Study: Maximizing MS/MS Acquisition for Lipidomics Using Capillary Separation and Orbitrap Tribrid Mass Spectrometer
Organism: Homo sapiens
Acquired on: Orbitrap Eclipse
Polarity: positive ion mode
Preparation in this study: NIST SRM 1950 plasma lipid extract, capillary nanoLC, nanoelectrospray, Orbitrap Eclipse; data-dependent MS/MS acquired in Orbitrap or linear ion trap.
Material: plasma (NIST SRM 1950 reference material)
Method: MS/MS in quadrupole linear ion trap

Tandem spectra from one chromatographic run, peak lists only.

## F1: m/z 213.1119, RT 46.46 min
[195.1371 -> 20 / 167.1090 -> 12 / 156.9430 -> 32 / 152.9810 -> 23 / 141.1410 -> 32 / 139.1190 -> 14 / 137.1190 -> 15 / 126.0570 -> 25 / 125.1270 -> 16 / 121.0840 -> 11 / 111.0250 -> 31 / 106.9900 -> 20 / 104.9751 -> 13 / 99.0340 -> 58 / 97.0961 -> 27 / 95.0341 -> 15 / 83.0490 -> 32 / 81.0400 -> 20 / 69.0181 -> 100 / 66.9060 -> 19 / 56.9980 -> 65 / 54.9330 -> 46]

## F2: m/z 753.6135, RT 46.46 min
[570.5651 -> 6 / 550.6910 -> 2 / 186.0700 -> 11 / 184.9930 -> 24 / 184.0300 -> 100 / 125.0560 -> 3 / 86.0820 -> 3]

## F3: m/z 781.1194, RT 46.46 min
[740.9010 -> 6 / 722.5380 -> 26 / 598.6240 -> 29 / 598.2921 -> 18 / 597.6750 -> 8 / 587.9060 -> 11 / 584.0000 -> 36 / 576.5010 -> 8 / 568.9001 -> 8 / 556.8110 -> 13 / 552.0040 -> 76 / 550.6840 -> 11 / 524.9570 -> 12 / 519.8910 -> 6 / 509.9120 -> 20 / 467.8850 -> 12 / 425.7410 -> 19 / 383.8280 -> 7 / 184.0591 -> 39 / 147.0770 -> 22 / 88.0900 -> 100 / 86.1070 -> 7]

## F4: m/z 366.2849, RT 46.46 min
[349.1980 -> 10 / 306.0320 -> 23 / 265.1510 -> 8 / 215.0750 -> 8 / 202.9301 -> 12 / 175.2221 -> 9 / 148.9890 -> 8 / 135.0510 -> 26 / 125.1510 -> 7 / 111.1280 -> 13 / 102.0880 -> 13 / 101.1190 -> 47 / 99.8751 -> 11 / 99.0091 -> 7 / 95.0601 -> 26 / 89.0560 -> 10 / 88.0240 -> 100 / 82.9710 -> 9 / 73.9610 -> 15 / 69.0040 -> 12 / 58.9100 -> 30 / 57.0020 -> 31]

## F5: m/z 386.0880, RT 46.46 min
[357.7990 -> 100 / 356.6521 -> 4 / 300.0320 -> 18 / 296.0180 -> 12 / 282.0670 -> 4 / 244.9600 -> 6 / 240.1630 -> 23 / 239.0831 -> 18 / 227.9571 -> 6 / 227.1310 -> 7 / 226.0930 -> 47 / 225.0880 -> 43 / 222.1120 -> 16 / 221.0640 -> 13 / 167.9820 -> 9 / 167.0460 -> 13 / 149.0500 -> 12 / 102.0260 -> 4 / 99.0760 -> 4 / 91.0330 -> 7 / 73.9591 -> 12 / 73.0301 -> 11]

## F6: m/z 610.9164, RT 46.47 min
[567.4440 -> 13 / 542.8381 -> 19 / 514.7910 -> 22 / 510.8321 -> 24 / 483.8040 -> 9 / 468.7350 -> 14 / 426.7590 -> 21 / 418.9280 -> 12 / 415.9761 -> 10 / 384.6740 -> 9 / 374.1591 -> 9 / 373.0980 -> 10 / 356.4261 -> 19 / 355.9710 -> 100 / 355.3810 -> 17 / 354.9750 -> 74 / 302.8201 -> 9 / 300.0300 -> 21 / 298.9521 -> 22 / 240.1000 -> 25 / 239.1481 -> 25 / 91.0960 -> 13]

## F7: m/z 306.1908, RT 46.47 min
[289.1150 -> 3 / 288.1950 -> 3 / 264.2220 -> 10 / 260.1400 -> 4 / 246.0811 -> 11 / 215.9691 -> 3 / 189.0560 -> 3 / 162.0430 -> 4 / 151.1211 -> 3 / 145.1770 -> 3 / 129.0010 -> 5 / 125.0630 -> 3 / 121.1191 -> 4 / 112.9781 -> 6 / 111.9770 -> 3 / 98.9710 -> 100 / 96.9030 -> 7 / 96.0751 -> 3 / 72.9810 -> 13 / 69.0250 -> 4 / 56.9170 -> 4 / 55.0201 -> 6]

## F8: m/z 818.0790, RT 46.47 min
[799.7220 -> 18 / 757.8660 -> 25 / 754.1800 -> 11 / 616.4171 -> 15 / 585.0240 -> 10 / 580.3080 -> 11 / 553.1490 -> 12 / 552.7451 -> 22 / 538.0281 -> 12 / 526.7610 -> 17 / 525.9440 -> 28 / 523.6760 -> 11 / 495.8150 -> 35 / 489.0810 -> 13 / 484.9501 -> 25 / 469.0670 -> 12 / 455.9470 -> 17 / 400.2401 -> 13 / 385.0270 -> 29 / 356.6861 -> 35 / 184.8670 -> 15 / 184.1120 -> 100]

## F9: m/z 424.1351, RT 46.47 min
[408.3350 -> 5 / 407.2110 -> 8 / 381.7521 -> 33 / 364.3870 -> 6 / 355.9990 -> 6 / 353.8270 -> 100 / 353.3120 -> 11 / 352.1591 -> 7 / 294.2820 -> 5 / 283.1050 -> 9 / 244.0030 -> 10 / 239.2430 -> 6 / 202.0150 -> 7 / 150.8290 -> 6 / 132.9260 -> 20 / 123.0250 -> 6 / 113.0540 -> 6 / 100.9980 -> 11 / 99.0240 -> 93 / 89.0910 -> 6 / 88.0061 -> 12 / 74.0020 -> 8]

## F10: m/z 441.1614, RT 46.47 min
[424.3330 -> 4 / 399.6591 -> 20 / 372.0700 -> 32 / 359.1190 -> 5 / 358.0960 -> 4 / 356.7320 -> 6 / 353.1330 -> 12 / 290.2550 -> 4 / 285.0400 -> 5 / 266.9660 -> 5 / 182.8620 -> 4 / 175.0570 -> 7 / 121.0130 -> 4 / 117.0660 -> 8 / 102.0280 -> 37 / 100.0260 -> 12 / 99.0311 -> 28 / 88.1021 -> 100 / 73.9461 -> 7 / 60.0891 -> 13 / 59.0470 -> 30 / 56.8941 -> 8]

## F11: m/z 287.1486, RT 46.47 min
[269.2751 -> 26 / 268.9160 -> 19 / 231.1030 -> 16 / 213.1680 -> 19 / 203.1401 -> 24 / 189.1920 -> 17 / 175.1771 -> 26 / 160.9750 -> 31 / 149.0390 -> 19 / 147.1561 -> 23 / 135.1360 -> 30 / 123.0720 -> 33 / 111.0930 -> 63 / 109.0770 -> 28 / 107.0590 -> 16 / 105.0320 -> 23 / 98.9861 -> 100 / 95.1060 -> 33 / 81.0180 -> 37 / 69.0620 -> 58 / 56.9130 -> 25 / 54.9231 -> 23]

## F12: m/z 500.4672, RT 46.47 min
[483.4730 -> 2 / 445.2220 -> 3 / 412.3960 -> 4 / 399.1971 -> 4 / 381.2370 -> 3 / 379.7500 -> 3 / 358.2730 -> 3 / 298.1790 -> 2 / 218.8940 -> 2 / 204.0160 -> 2 / 203.1000 -> 2 / 195.0450 -> 3 / 159.0021 -> 5 / 153.0391 -> 3 / 149.0030 -> 3 / 106.9780 -> 2 / 88.0851 -> 6 / 74.9720 -> 16 / 74.0490 -> 100 / 58.9300 -> 5]

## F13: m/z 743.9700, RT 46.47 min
[621.9041 -> 100 / 621.3110 -> 16 / 579.8151 -> 25 / 540.0260 -> 89 / 539.0001 -> 21 / 526.9040 -> 12 / 512.7950 -> 72 / 512.1160 -> 15 / 511.6251 -> 29 / 497.9980 -> 41 / 496.8760 -> 15 / 485.8620 -> 11 / 484.7591 -> 17 / 470.7530 -> 31 / 469.8541 -> 14 / 455.9870 -> 46 / 454.8010 -> 13 / 428.9250 -> 14 / 428.4670 -> 14 / 427.8860 -> 16 / 357.7570 -> 11 / 184.0050 -> 50]

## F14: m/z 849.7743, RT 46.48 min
[666.6350 -> 5 / 604.5010 -> 11 / 603.6600 -> 12 / 578.9570 -> 5 / 578.5760 -> 43 / 577.6171 -> 28 / 576.9391 -> 10 / 576.5131 -> 100 / 575.4700 -> 50 / 552.6321 -> 26 / 551.6730 -> 12 / 551.3290 -> 9 / 550.5430 -> 65 / 549.5530 -> 45 / 339.0630 -> 11 / 265.2391 -> 5 / 239.0651 -> 10 / 184.9690 -> 5 / 184.1110 -> 22 / 90.9830 -> 6 / 85.0140 -> 6 / 83.0340 -> 6]

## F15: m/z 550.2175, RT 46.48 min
[510.9601 -> 16 / 468.8780 -> 39 / 426.8460 -> 61 / 384.7761 -> 100 / 384.0480 -> 3 / 372.0870 -> 3 / 357.0450 -> 11 / 301.1250 -> 4 / 300.0250 -> 3 / 241.9740 -> 4 / 241.1350 -> 5 / 240.0370 -> 6 / 239.1171 -> 2 / 238.7910 -> 2 / 227.0701 -> 3 / 226.1060 -> 3 / 225.0680 -> 3 / 224.1970 -> 3 / 223.0481 -> 5 / 222.0520 -> 3 / 221.0110 -> 3 / 149.0130 -> 3]

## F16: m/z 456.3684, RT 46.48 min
[438.1680 -> 4 / 384.9950 -> 4 / 358.7821 -> 6 / 356.9880 -> 7 / 325.9990 -> 4 / 316.2610 -> 4 / 284.1750 -> 4 / 272.2090 -> 3 / 270.9460 -> 5 / 232.0620 -> 7 / 231.1680 -> 13 / 174.1440 -> 3 / 123.0640 -> 7 / 111.0190 -> 4 / 102.0810 -> 100 / 95.0651 -> 3 / 88.0980 -> 8 / 85.0170 -> 6 / 84.0660 -> 5 / 73.9740 -> 23 / 59.0880 -> 4 / 58.0080 -> 4]

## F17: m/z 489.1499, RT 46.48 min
[472.8540 -> 12 / 472.2810 -> 10 / 471.2470 -> 11 / 446.8911 -> 11 / 429.2171 -> 11 / 418.9520 -> 64 / 411.1761 -> 57 / 400.8800 -> 20 / 393.2120 -> 15 / 377.3331 -> 13 / 341.2630 -> 10 / 317.1840 -> 11 / 300.2251 -> 11 / 226.9470 -> 10 / 215.1470 -> 9 / 123.0621 -> 52 / 119.0630 -> 23 / 105.0290 -> 100 / 99.9631 -> 9 / 85.0790 -> 11 / 74.0651 -> 48 / 56.9141 -> 10]

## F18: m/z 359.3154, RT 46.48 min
[341.3610 -> 13 / 301.3580 -> 2 / 270.2210 -> 13 / 269.1240 -> 6 / 226.1341 -> 4 / 207.0910 -> 3 / 177.0100 -> 6 / 151.0940 -> 3 / 137.1000 -> 3 / 109.0910 -> 6 / 107.1341 -> 3 / 100.0891 -> 43 / 99.0171 -> 100 / 97.0430 -> 5 / 95.0360 -> 12 / 85.0120 -> 6 / 83.0610 -> 4 / 81.0880 -> 6 / 72.9280 -> 3 / 71.0490 -> 10 / 68.9341 -> 2 / 56.9460 -> 12]

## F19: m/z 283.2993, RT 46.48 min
[142.0291 -> 100 / 88.0640 -> 40 / 54.9190 -> 11]

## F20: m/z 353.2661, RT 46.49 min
[335.2920 -> 18 / 318.1480 -> 8 / 293.0061 -> 18 / 176.8501 -> 11 / 160.9190 -> 16 / 135.1281 -> 10 / 125.0290 -> 9 / 122.9930 -> 11 / 114.9840 -> 9 / 111.1250 -> 14 / 101.0190 -> 15 / 100.0731 -> 35 / 99.0530 -> 100 / 97.1061 -> 18 / 88.0341 -> 9 / 83.1110 -> 29 / 81.0740 -> 16 / 70.9880 -> 27 / 69.0540 -> 32 / 58.9690 -> 10 / 56.9550 -> 45 / 55.0550 -> 14]

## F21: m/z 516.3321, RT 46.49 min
[499.2590 -> 8 / 356.3170 -> 16 / 355.0350 -> 6 / 325.7800 -> 6 / 285.2031 -> 6 / 243.8570 -> 5 / 239.0390 -> 42 / 229.8000 -> 6 / 227.1360 -> 7 / 225.0430 -> 29 / 221.0000 -> 18 / 209.1280 -> 7 / 123.0831 -> 15 / 121.0290 -> 14 / 120.1090 -> 7 / 119.0060 -> 12 / 103.0460 -> 49 / 102.1141 -> 100 / 91.0150 -> 6 / 88.1110 -> 13 / 85.0870 -> 12 / 84.0700 -> 6]

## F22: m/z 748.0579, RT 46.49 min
[625.2400 -> 65 / 624.8430 -> 53 / 602.1460 -> 36 / 582.8760 -> 43 / 581.8251 -> 39 / 571.3020 -> 39 / 565.2211 -> 36 / 515.8250 -> 35 / 508.8381 -> 41 / 495.0881 -> 35 / 470.7970 -> 35 / 464.7870 -> 92 / 438.0390 -> 45 / 432.0190 -> 100 / 429.2130 -> 38 / 428.1131 -> 43 / 426.7811 -> 50 / 404.7450 -> 47 / 398.8251 -> 70 / 356.9030 -> 48 / 287.2500 -> 75 / 80.9691 -> 38]

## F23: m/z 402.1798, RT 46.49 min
[363.1570 -> 27 / 301.9051 -> 38 / 301.1521 -> 33 / 300.1241 -> 21 / 298.2061 -> 46 / 242.1440 -> 63 / 241.0420 -> 22 / 239.9560 -> 35 / 234.0371 -> 26 / 228.2750 -> 25 / 227.0770 -> 85 / 226.0960 -> 92 / 225.0291 -> 21 / 223.8270 -> 30 / 223.0060 -> 28 / 220.9501 -> 50 / 148.9630 -> 79 / 123.0431 -> 26 / 101.1150 -> 21 / 87.8740 -> 23 / 71.0690 -> 100 / 57.0040 -> 35]

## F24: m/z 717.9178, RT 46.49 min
[659.0850 -> 37 / 616.8801 -> 36 / 581.8500 -> 85 / 566.8011 -> 78 / 538.8160 -> 57 / 524.7460 -> 85 / 513.8990 -> 85 / 512.9190 -> 50 / 511.9120 -> 40 / 510.8930 -> 58 / 497.0730 -> 40 / 486.7591 -> 43 / 485.7601 -> 53 / 484.9340 -> 37 / 471.9090 -> 36 / 471.4970 -> 37 / 445.0121 -> 33 / 429.8830 -> 81 / 429.0090 -> 58 / 384.7230 -> 47 / 358.7710 -> 33 / 184.1160 -> 100]

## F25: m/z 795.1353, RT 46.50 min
[736.4031 -> 9 / 647.1340 -> 4 / 642.2930 -> 5 / 632.2140 -> 5 / 595.7920 -> 6 / 583.8980 -> 16 / 569.8340 -> 5 / 564.4350 -> 4 / 551.8640 -> 20 / 551.4460 -> 4 / 541.8290 -> 4 / 524.6680 -> 13 / 509.8051 -> 8 / 499.9800 -> 4 / 456.6640 -> 4 / 406.8100 -> 9 / 399.7641 -> 4 / 383.7910 -> 4 / 183.9890 -> 46 / 122.9871 -> 6 / 103.1071 -> 16 / 102.1280 -> 100]

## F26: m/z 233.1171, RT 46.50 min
[215.1590 -> 32 / 205.2540 -> 20 / 191.0930 -> 26 / 178.0760 -> 38 / 177.0871 -> 75 / 175.1080 -> 25 / 173.1090 -> 17 / 163.0281 -> 27 / 135.1450 -> 22 / 131.0130 -> 20 / 123.0350 -> 13 / 121.1260 -> 31 / 108.9891 -> 19 / 107.0780 -> 31 / 105.0421 -> 18 / 95.0620 -> 30 / 93.0461 -> 17 / 81.0400 -> 28 / 68.9700 -> 22 / 58.9060 -> 21 / 57.0081 -> 100 / 54.9190 -> 22]

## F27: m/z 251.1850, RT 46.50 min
[235.1520 -> 71 / 234.2930 -> 41 / 233.9350 -> 25 / 224.0560 -> 12 / 206.2230 -> 16 / 196.0210 -> 45 / 192.0720 -> 20 / 166.8970 -> 9 / 162.0260 -> 11 / 152.0550 -> 13 / 149.9400 -> 35 / 149.0990 -> 13 / 140.1250 -> 9 / 121.1180 -> 11 / 103.0720 -> 9 / 102.0230 -> 24 / 101.0050 -> 25 / 98.9400 -> 11 / 88.0650 -> 11 / 59.9991 -> 28 / 58.9201 -> 100 / 56.9860 -> 31]

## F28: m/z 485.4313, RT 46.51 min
[452.7300 -> 10 / 444.6570 -> 10 / 403.0560 -> 10 / 401.4841 -> 9 / 386.9050 -> 13 / 374.9081 -> 31 / 359.1260 -> 19 / 358.7170 -> 27 / 357.8000 -> 9 / 323.1581 -> 16 / 312.1920 -> 21 / 286.3591 -> 21 / 257.1740 -> 11 / 242.9960 -> 13 / 228.1421 -> 20 / 201.9340 -> 34 / 108.9850 -> 9 / 102.9051 -> 10 / 102.0810 -> 95 / 88.1190 -> 76 / 59.9570 -> 100 / 58.9800 -> 51]

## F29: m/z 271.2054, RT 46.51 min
[253.2990 -> 15 / 229.1031 -> 29 / 211.1340 -> 13 / 201.1160 -> 14 / 161.1220 -> 12 / 155.0231 -> 23 / 146.9580 -> 23 / 142.0720 -> 100 / 135.0731 -> 26 / 130.1220 -> 35 / 123.0901 -> 16 / 121.0901 -> 17 / 110.9201 -> 21 / 99.0281 -> 22 / 97.0330 -> 20 / 88.0031 -> 97 / 83.0110 -> 32 / 81.0840 -> 27 / 71.0680 -> 31 / 68.9530 -> 17 / 56.9920 -> 57 / 54.9210 -> 33]

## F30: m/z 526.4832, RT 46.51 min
[476.3130 -> 57 / 442.8490 -> 24 / 412.1800 -> 13 / 400.8100 -> 100 / 400.2691 -> 33 / 385.2250 -> 26 / 375.6750 -> 66 / 372.7050 -> 39 / 371.9730 -> 16 / 356.6760 -> 15 / 327.3700 -> 21 / 326.8461 -> 14 / 283.1660 -> 16 / 203.2070 -> 16 / 202.0671 -> 17 / 185.9320 -> 17 / 184.0510 -> 26 / 133.1250 -> 62 / 102.0501 -> 71 / 88.9790 -> 26 / 84.9341 -> 15 / 83.0961 -> 20]

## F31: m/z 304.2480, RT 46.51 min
[287.0650 -> 4 / 232.8521 -> 3 / 215.1241 -> 7 / 199.1351 -> 7 / 188.2310 -> 3 / 159.8921 -> 3 / 153.9731 -> 2 / 150.1870 -> 3 / 149.0781 -> 3 / 142.1070 -> 4 / 117.1560 -> 3 / 113.0530 -> 13 / 111.1111 -> 100 / 99.0800 -> 10 / 88.0591 -> 9 / 83.0510 -> 3 / 80.9820 -> 3 / 73.0180 -> 3 / 71.0420 -> 6 / 69.0110 -> 49 / 56.9080 -> 6 / 54.9550 -> 3]

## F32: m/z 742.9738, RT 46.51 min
[619.9050 -> 100 / 618.9590 -> 8 / 577.8460 -> 17 / 538.0230 -> 71 / 537.6381 -> 17 / 536.8121 -> 12 / 524.7421 -> 12 / 510.8500 -> 53 / 509.9041 -> 9 / 497.8621 -> 7 / 495.9261 -> 16 / 483.8150 -> 11 / 482.8290 -> 7 / 468.8091 -> 20 / 454.2370 -> 7 / 453.6810 -> 40 / 426.8080 -> 22 / 411.7190 -> 33 / 398.7220 -> 19 / 383.8860 -> 14 / 382.7610 -> 10 / 184.0090 -> 21]

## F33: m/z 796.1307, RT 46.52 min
[613.4521 -> 2 / 601.1320 -> 2 / 584.9670 -> 13 / 572.7980 -> 2 / 554.0530 -> 3 / 553.3301 -> 3 / 552.9171 -> 15 / 526.1170 -> 7 / 525.5880 -> 2 / 522.3970 -> 3 / 510.8980 -> 8 / 510.0001 -> 2 / 469.2240 -> 2 / 400.0280 -> 2 / 384.6820 -> 3 / 183.9071 -> 21 / 103.1101 -> 3 / 102.1391 -> 100]

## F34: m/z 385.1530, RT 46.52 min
[358.9170 -> 15 / 301.1021 -> 16 / 299.8951 -> 9 / 298.9940 -> 28 / 298.1351 -> 15 / 245.9731 -> 9 / 241.0050 -> 53 / 240.0161 -> 18 / 239.2100 -> 14 / 228.8150 -> 12 / 226.9860 -> 100 / 226.0150 -> 20 / 225.0460 -> 57 / 223.1250 -> 30 / 221.1590 -> 24 / 166.9921 -> 23 / 148.9661 -> 18 / 93.0861 -> 8 / 91.0331 -> 19 / 75.0430 -> 8 / 74.0620 -> 8 / 73.0480 -> 20]

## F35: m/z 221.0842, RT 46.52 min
[209.0750 -> 5 / 205.1211 -> 3 / 181.0710 -> 3 / 177.0990 -> 7 / 163.0390 -> 3 / 148.9680 -> 100 / 138.9241 -> 3 / 135.1141 -> 2 / 123.0370 -> 3 / 121.0930 -> 5 / 109.0760 -> 3 / 107.1470 -> 5 / 105.1160 -> 2 / 95.0940 -> 4 / 93.0810 -> 13 / 91.1111 -> 21 / 83.0370 -> 2 / 74.9600 -> 10 / 73.9830 -> 3 / 73.0140 -> 18 / 57.0350 -> 6 / 44.9530 -> 3]

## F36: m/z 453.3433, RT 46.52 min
[444.3800 -> 4 / 443.1631 -> 4 / 436.1331 -> 11 / 435.3240 -> 100 / 434.8960 -> 6 / 411.3340 -> 5 / 355.7541 -> 5 / 345.3560 -> 4 / 336.3560 -> 26 / 287.2440 -> 3 / 228.2020 -> 5 / 215.1040 -> 4 / 210.1841 -> 13 / 209.1080 -> 19 / 123.1020 -> 6 / 120.8461 -> 5 / 111.1210 -> 6 / 102.0540 -> 20 / 100.1190 -> 7 / 95.1060 -> 4 / 88.9901 -> 6 / 71.0390 -> 4]

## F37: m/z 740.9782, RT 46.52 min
[722.4290 -> 23 / 698.9410 -> 17 / 617.9940 -> 59 / 617.5870 -> 15 / 535.9130 -> 40 / 523.4010 -> 12 / 522.8370 -> 22 / 508.8231 -> 42 / 495.6570 -> 14 / 493.6790 -> 38 / 470.7131 -> 13 / 467.6640 -> 34 / 466.9550 -> 35 / 437.9670 -> 12 / 431.0860 -> 14 / 424.8091 -> 22 / 410.0290 -> 16 / 409.6501 -> 23 / 185.1800 -> 28 / 184.1780 -> 100 / 102.0600 -> 15 / 88.0141 -> 12]

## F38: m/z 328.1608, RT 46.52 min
[239.0430 -> 100 / 234.0311 -> 4 / 233.0120 -> 3 / 230.2040 -> 4 / 229.0541 -> 3 / 226.9670 -> 6 / 225.1120 -> 24 / 224.7810 -> 5 / 221.0890 -> 79 / 154.0430 -> 3 / 126.8880 -> 2 / 111.0550 -> 4 / 108.9920 -> 4 / 102.1371 -> 5 / 98.9970 -> 15 / 97.0041 -> 2 / 91.0971 -> 11 / 72.9720 -> 8 / 71.0050 -> 4 / 56.9460 -> 7]

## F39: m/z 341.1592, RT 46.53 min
[325.9170 -> 23 / 324.0741 -> 7 / 282.1051 -> 11 / 222.9311 -> 9 / 221.9791 -> 8 / 179.0750 -> 7 / 123.1000 -> 9 / 111.1141 -> 8 / 102.0780 -> 18 / 100.0560 -> 21 / 98.9620 -> 53 / 95.0801 -> 7 / 93.0370 -> 8 / 91.9760 -> 31 / 91.0070 -> 100 / 85.1051 -> 10 / 83.0900 -> 8 / 80.9970 -> 8 / 73.9790 -> 11 / 73.0870 -> 43 / 71.0170 -> 13 / 56.9491 -> 14]

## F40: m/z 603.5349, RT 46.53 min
[539.9100 -> 19 / 455.7780 -> 16 / 400.6880 -> 13 / 265.2810 -> 66 / 247.1550 -> 16 / 149.1450 -> 34 / 137.1080 -> 16 / 135.1410 -> 39 / 123.1250 -> 34 / 121.1090 -> 45 / 111.0930 -> 26 / 109.0640 -> 39 / 107.0261 -> 20 / 102.0410 -> 13 / 97.0720 -> 54 / 95.0441 -> 100 / 93.0411 -> 23 / 85.0281 -> 13 / 81.1001 -> 63 / 70.9630 -> 16 / 69.0320 -> 47 / 67.0301 -> 35]

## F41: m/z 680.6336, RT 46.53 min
[663.5040 -> 51 / 662.6171 -> 49 / 607.4310 -> 88 / 557.0231 -> 14 / 551.8010 -> 17 / 551.4371 -> 100 / 551.0891 -> 9 / 529.6080 -> 11 / 514.8750 -> 15 / 495.3430 -> 37 / 487.6931 -> 19 / 472.8961 -> 9 / 453.4080 -> 9 / 435.5220 -> 13 / 430.9460 -> 16 / 388.6790 -> 14 / 383.2780 -> 10 / 360.8231 -> 12 / 337.2670 -> 14 / 327.2241 -> 9 / 312.2770 -> 14 / 94.9360 -> 9]

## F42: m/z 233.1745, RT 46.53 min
[215.2040 -> 35 / 205.1151 -> 24 / 191.0820 -> 15 / 187.0720 -> 24 / 177.9150 -> 25 / 177.0430 -> 58 / 175.1390 -> 17 / 173.1991 -> 17 / 159.0910 -> 20 / 149.0391 -> 17 / 134.9751 -> 32 / 121.1450 -> 39 / 109.0881 -> 20 / 107.1340 -> 26 / 105.0531 -> 28 / 95.0520 -> 17 / 93.1050 -> 24 / 81.0290 -> 20 / 74.0790 -> 16 / 69.0000 -> 25 / 58.9410 -> 34 / 56.9310 -> 100]

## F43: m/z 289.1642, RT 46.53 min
[271.2200 -> 89 / 246.8431 -> 22 / 243.3000 -> 25 / 201.2020 -> 23 / 191.1041 -> 23 / 189.0570 -> 22 / 163.0890 -> 50 / 160.9311 -> 19 / 149.0430 -> 25 / 147.1451 -> 20 / 135.1511 -> 38 / 133.0480 -> 38 / 123.0401 -> 47 / 121.0690 -> 87 / 112.9861 -> 18 / 109.0680 -> 30 / 99.0381 -> 100 / 87.9360 -> 23 / 81.0090 -> 29 / 71.0240 -> 23 / 56.9500 -> 24 / 54.9300 -> 18]

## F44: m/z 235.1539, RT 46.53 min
[235.1561 -> 100 / 218.1630 -> 2 / 217.2190 -> 2 / 193.0390 -> 1 / 179.0780 -> 42 / 175.0840 -> 2 / 174.0970 -> 2 / 160.9790 -> 2 / 151.0610 -> 2 / 147.0070 -> 1 / 133.0701 -> 2 / 123.1330 -> 5 / 119.1461 -> 1 / 118.0370 -> 2 / 109.1270 -> 2 / 107.0790 -> 1 / 105.0970 -> 1 / 101.0940 -> 2 / 95.1210 -> 3 / 81.0831 -> 1 / 58.9331 -> 2 / 57.0381 -> 44]

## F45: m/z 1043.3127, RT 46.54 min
[699.0460 -> 18 / 584.8520 -> 8 / 562.6501 -> 9 / 553.0250 -> 100 / 552.1250 -> 14 / 527.2161 -> 10 / 525.8030 -> 31 / 511.3411 -> 22 / 510.9210 -> 83 / 484.0730 -> 9 / 483.7670 -> 21 / 476.7340 -> 8 / 468.9910 -> 40 / 442.8340 -> 8 / 427.0650 -> 12 / 426.7231 -> 55 / 399.7940 -> 8 / 398.6760 -> 8 / 384.8190 -> 51 / 357.2061 -> 15 / 356.7001 -> 22 / 122.9441 -> 8]

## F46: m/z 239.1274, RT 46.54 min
[221.0500 -> 100 / 211.0730 -> 12 / 197.2320 -> 10 / 165.0380 -> 12 / 163.0860 -> 11 / 149.0070 -> 8 / 137.1540 -> 8 / 133.0220 -> 15 / 123.1430 -> 11 / 108.9390 -> 14 / 104.9951 -> 28 / 102.0860 -> 31 / 97.0030 -> 11 / 95.0170 -> 17 / 91.0920 -> 65 / 83.1030 -> 13 / 80.9701 -> 11 / 72.9911 -> 34 / 71.0940 -> 8 / 69.0360 -> 11 / 66.9090 -> 8 / 57.0110 -> 39]

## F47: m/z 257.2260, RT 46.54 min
[239.1131 -> 24 / 201.1221 -> 39 / 196.8880 -> 17 / 187.0630 -> 21 / 183.1131 -> 26 / 175.1240 -> 28 / 161.1110 -> 17 / 147.1210 -> 26 / 142.0630 -> 31 / 133.0661 -> 20 / 119.0491 -> 15 / 109.0890 -> 41 / 108.0120 -> 26 / 97.1021 -> 16 / 95.1001 -> 27 / 88.9341 -> 24 / 85.0330 -> 17 / 83.0950 -> 31 / 81.0960 -> 21 / 70.8910 -> 24 / 68.9540 -> 26 / 56.9241 -> 100]

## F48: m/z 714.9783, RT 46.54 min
[605.0250 -> 62 / 591.0031 -> 33 / 577.9921 -> 68 / 563.8101 -> 19 / 541.9620 -> 48 / 535.8470 -> 18 / 513.7330 -> 40 / 510.5200 -> 12 / 509.8270 -> 86 / 482.8930 -> 32 / 467.8160 -> 100 / 466.9010 -> 13 / 440.7890 -> 37 / 425.9400 -> 92 / 424.6760 -> 15 / 399.7210 -> 14 / 398.7080 -> 37 / 383.8330 -> 87 / 382.7531 -> 15 / 370.6740 -> 14 / 355.8460 -> 25 / 355.4300 -> 13]

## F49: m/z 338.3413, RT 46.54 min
[326.2310 -> 18 / 284.2160 -> 21 / 277.2710 -> 25 / 267.1160 -> 31 / 249.1461 -> 49 / 227.2350 -> 32 / 221.0531 -> 27 / 213.0701 -> 38 / 210.1941 -> 52 / 209.2151 -> 23 / 181.9871 -> 35 / 123.0290 -> 19 / 111.1130 -> 24 / 100.0540 -> 52 / 97.0531 -> 22 / 95.1231 -> 26 / 83.0090 -> 32 / 71.0081 -> 21 / 69.0550 -> 28 / 58.9750 -> 21 / 56.9621 -> 100 / 54.9990 -> 21]

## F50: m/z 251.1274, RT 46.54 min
[233.0760 -> 10 / 215.1560 -> 2 / 195.0880 -> 5 / 177.1050 -> 4 / 174.9750 -> 2 / 162.9210 -> 2 / 152.9540 -> 7 / 149.0000 -> 27 / 135.0320 -> 4 / 121.0450 -> 2 / 120.0310 -> 9 / 119.1410 -> 2 / 117.1070 -> 4 / 106.9760 -> 3 / 104.8610 -> 2 / 99.0011 -> 22 / 97.0420 -> 2 / 95.0310 -> 12 / 83.0070 -> 2 / 81.0490 -> 3 / 59.0210 -> 100 / 56.9101 -> 15]

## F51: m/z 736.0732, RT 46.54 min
[676.2081 -> 6 / 657.9760 -> 14 / 620.8160 -> 13 / 607.6370 -> 10 / 583.7920 -> 6 / 551.7831 -> 19 / 544.7541 -> 5 / 543.9191 -> 7 / 525.0081 -> 9 / 512.8571 -> 9 / 511.1820 -> 8 / 509.8200 -> 8 / 482.8000 -> 7 / 482.0410 -> 6 / 467.8690 -> 11 / 426.0770 -> 5 / 425.7740 -> 10 / 384.7791 -> 6 / 383.9101 -> 5 / 102.0710 -> 100 / 88.1020 -> 13 / 74.0560 -> 29]

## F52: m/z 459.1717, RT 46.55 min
[383.1020 -> 32 / 299.8651 -> 81 / 299.2800 -> 26 / 298.9550 -> 46 / 296.0410 -> 26 / 284.8391 -> 22 / 281.1111 -> 17 / 239.9240 -> 46 / 239.2390 -> 36 / 238.8730 -> 26 / 226.9861 -> 18 / 226.0690 -> 75 / 225.0381 -> 100 / 222.1060 -> 56 / 221.0581 -> 41 / 168.1120 -> 31 / 166.9290 -> 87 / 159.0170 -> 49 / 148.9530 -> 49 / 119.0191 -> 18 / 102.0380 -> 18 / 91.0130 -> 50]

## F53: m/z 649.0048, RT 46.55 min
[581.0060 -> 21 / 548.9540 -> 80 / 525.1530 -> 14 / 524.6750 -> 21 / 521.9250 -> 59 / 507.0280 -> 73 / 497.9450 -> 22 / 482.7880 -> 62 / 464.6960 -> 28 / 455.8770 -> 100 / 442.1171 -> 17 / 441.0690 -> 43 / 437.8011 -> 22 / 422.7891 -> 33 / 412.7401 -> 19 / 398.8061 -> 33 / 398.4460 -> 27 / 398.0950 -> 16 / 395.8170 -> 30 / 380.6541 -> 36 / 371.8740 -> 44 / 356.7050 -> 50]

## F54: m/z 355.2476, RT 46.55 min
[338.1301 -> 11 / 286.0561 -> 100 / 285.3520 -> 11 / 285.0260 -> 17 / 269.8030 -> 9 / 268.0870 -> 11 / 252.9600 -> 8 / 250.2991 -> 19 / 249.1620 -> 37 / 222.0840 -> 18 / 190.1861 -> 8 / 133.0530 -> 12 / 108.9761 -> 8 / 102.0360 -> 21 / 97.0800 -> 11 / 92.1010 -> 30 / 90.9650 -> 64 / 88.0450 -> 18 / 85.1130 -> 13 / 73.9061 -> 36 / 72.9880 -> 81 / 56.9550 -> 26]

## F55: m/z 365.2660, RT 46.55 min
[347.0051 -> 38 / 311.2590 -> 12 / 305.0710 -> 26 / 267.0090 -> 15 / 263.0370 -> 16 / 261.0060 -> 14 / 249.1811 -> 15 / 242.2580 -> 13 / 224.9220 -> 15 / 207.1501 -> 28 / 196.8741 -> 35 / 171.1150 -> 20 / 151.0480 -> 27 / 149.0160 -> 32 / 141.9541 -> 22 / 109.0710 -> 18 / 102.0640 -> 40 / 101.0800 -> 36 / 95.0880 -> 13 / 88.0800 -> 100 / 58.9750 -> 17 / 56.9610 -> 17]

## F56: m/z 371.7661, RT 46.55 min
[357.7700 -> 100 / 355.8881 -> 11 / 285.9880 -> 9 / 284.9800 -> 4 / 91.0420 -> 6 / 72.9530 -> 5]

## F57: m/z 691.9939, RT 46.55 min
[585.8430 -> 9 / 581.9080 -> 16 / 554.7141 -> 6 / 550.3910 -> 16 / 549.9070 -> 100 / 522.8890 -> 37 / 508.8840 -> 6 / 508.1260 -> 20 / 507.8200 -> 18 / 480.7210 -> 9 / 467.0330 -> 7 / 466.4641 -> 6 / 465.7831 -> 34 / 452.9021 -> 6 / 439.0830 -> 11 / 397.7490 -> 8 / 397.3970 -> 7 / 395.9751 -> 6 / 386.7660 -> 6 / 370.2591 -> 8 / 369.1590 -> 21 / 353.7180 -> 10]

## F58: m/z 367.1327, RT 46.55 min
[353.7650 -> 6 / 353.3491 -> 7 / 350.9660 -> 3 / 350.1370 -> 7 / 326.2460 -> 4 / 287.1291 -> 4 / 279.1500 -> 3 / 261.8030 -> 3 / 251.9101 -> 6 / 198.0800 -> 45 / 197.0190 -> 34 / 142.0970 -> 4 / 129.0741 -> 4 / 102.0611 -> 8 / 101.0690 -> 100 / 97.1180 -> 6 / 88.0010 -> 4 / 81.0671 -> 3 / 73.9980 -> 5 / 60.0860 -> 3 / 58.9540 -> 12 / 57.0240 -> 5]

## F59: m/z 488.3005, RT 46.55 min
[478.3060 -> 3 / 417.3781 -> 5 / 411.4601 -> 5 / 347.3850 -> 3 / 327.3010 -> 33 / 322.3151 -> 3 / 321.8740 -> 4 / 294.0291 -> 4 / 273.2010 -> 3 / 221.1330 -> 3 / 207.2140 -> 5 / 201.9830 -> 4 / 153.0020 -> 4 / 121.1091 -> 4 / 119.1220 -> 42 / 102.0820 -> 19 / 88.0450 -> 5 / 83.9990 -> 3 / 74.0780 -> 100 / 70.9910 -> 3 / 62.0291 -> 3 / 60.0870 -> 9]

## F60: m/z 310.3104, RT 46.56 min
[293.3330 -> 8 / 275.2191 -> 13 / 265.1430 -> 14 / 162.9951 -> 8 / 149.0030 -> 10 / 142.0601 -> 8 / 135.0671 -> 12 / 124.8980 -> 6 / 123.9881 -> 7 / 123.1380 -> 11 / 120.9441 -> 13 / 111.0740 -> 15 / 107.0650 -> 10 / 100.9891 -> 100 / 96.9930 -> 25 / 95.0340 -> 13 / 88.0220 -> 9 / 71.0520 -> 9 / 68.9320 -> 16 / 58.9470 -> 69 / 56.9710 -> 21 / 55.0221 -> 6]

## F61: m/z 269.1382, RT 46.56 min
[228.1020 -> 17 / 214.1061 -> 12 / 209.9141 -> 11 / 200.0681 -> 13 / 168.0110 -> 15 / 158.0190 -> 44 / 155.0551 -> 11 / 153.9751 -> 11 / 135.0080 -> 23 / 125.1590 -> 11 / 99.9820 -> 66 / 99.0100 -> 100 / 88.0460 -> 27 / 85.0041 -> 16 / 83.0720 -> 17 / 81.0690 -> 13 / 71.0050 -> 41 / 69.0630 -> 17 / 58.9401 -> 13 / 57.0061 -> 51 / 55.9040 -> 11 / 54.9701 -> 63]

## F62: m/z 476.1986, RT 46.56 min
[372.1870 -> 82 / 355.9030 -> 28 / 301.1440 -> 34 / 297.9680 -> 29 / 297.1341 -> 40 / 296.0681 -> 25 / 241.2130 -> 36 / 240.0860 -> 51 / 239.2690 -> 29 / 238.8910 -> 31 / 228.0630 -> 35 / 227.0690 -> 68 / 226.1320 -> 45 / 223.0570 -> 75 / 202.0500 -> 39 / 168.8910 -> 23 / 166.9620 -> 37 / 149.8381 -> 37 / 149.0130 -> 46 / 142.0240 -> 100 / 90.9740 -> 24 / 88.0540 -> 69]

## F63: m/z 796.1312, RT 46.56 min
[768.7100 -> 16 / 737.9250 -> 20 / 706.3580 -> 22 / 692.9930 -> 17 / 674.6080 -> 16 / 671.4821 -> 16 / 587.5291 -> 28 / 586.6930 -> 53 / 575.4080 -> 18 / 559.0790 -> 16 / 555.1470 -> 68 / 554.8361 -> 39 / 553.2370 -> 17 / 552.6030 -> 19 / 512.7480 -> 36 / 509.7770 -> 18 / 469.5561 -> 21 / 455.6801 -> 23 / 428.7381 -> 72 / 427.7901 -> 31 / 183.9761 -> 100 / 103.0821 -> 49]
